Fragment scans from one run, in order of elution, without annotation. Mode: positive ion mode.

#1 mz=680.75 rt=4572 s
357.4078 999
358.3748 515
680.7463 30

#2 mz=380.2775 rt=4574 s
150.1294 324
199.1198 181
200.2309 303
320.1024 267
321.2154 289
336.6931 510
338.2363 197
344.4002 280
363.3510 999
364.2828 201

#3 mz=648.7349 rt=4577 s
648.2141 121
648.8532 999

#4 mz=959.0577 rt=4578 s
659.6932 31
924.1314 144
941.1279 350
942.1149 999

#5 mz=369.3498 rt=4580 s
95.0851 137
109.1009 154
135.1166 218
147.1167 305
149.1322 125
161.1322 285
175.1478 129
215.1792 130
259.2416 120
369.3513 999

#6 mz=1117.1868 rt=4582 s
1026.1720 143
1046.2689 134
1052.2128 169
1054.3472 312
1061.1796 179
1064.3365 428
1081.4767 209
1082.3054 375
1099.2186 999
1100.3153 267

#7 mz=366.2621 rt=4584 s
178.1492 55
254.3061 50
284.3487 53
306.2849 101
307.0913 75
309.1792 999
322.3546 190
340.0061 610
348.3370 380
349.3522 205

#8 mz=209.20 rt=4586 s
139.0585 135
149.0061 999
167.0245 645
191.0654 728

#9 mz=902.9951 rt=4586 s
184.0729 74
296.3305 36
352.3924 56
590.6572 361
591.6612 72
646.7204 167
647.7242 39
884.9859 171
885.9883 71
902.9963 999

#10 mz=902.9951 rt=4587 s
590.7396 39
603.5305 156
885.2612 245
886.0348 999

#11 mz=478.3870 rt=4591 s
152.9552 116
168.0690 156
337.3412 90
392.4112 167
420.3126 235
421.2747 143
433.3678 101
460.3196 999
461.3384 493
462.3146 87

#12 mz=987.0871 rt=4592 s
603.4535 61
626.5320 37
631.5714 32
659.7068 38
687.7091 44
861.0397 40
926.9927 32
952.1021 63
968.9910 315
970.0207 999

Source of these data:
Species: Homo sapiens
Mass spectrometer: LTQ Orbitrap Velos
Sample: time: 0 h; treatment: icMERS-CoV infection; extract: MPLEx chloroform phase (lipids); method: lipidomics, positive mode, HSS T3 column, LTQ Orbitrap Velos; material: primary human microvascular endothelial cells
Data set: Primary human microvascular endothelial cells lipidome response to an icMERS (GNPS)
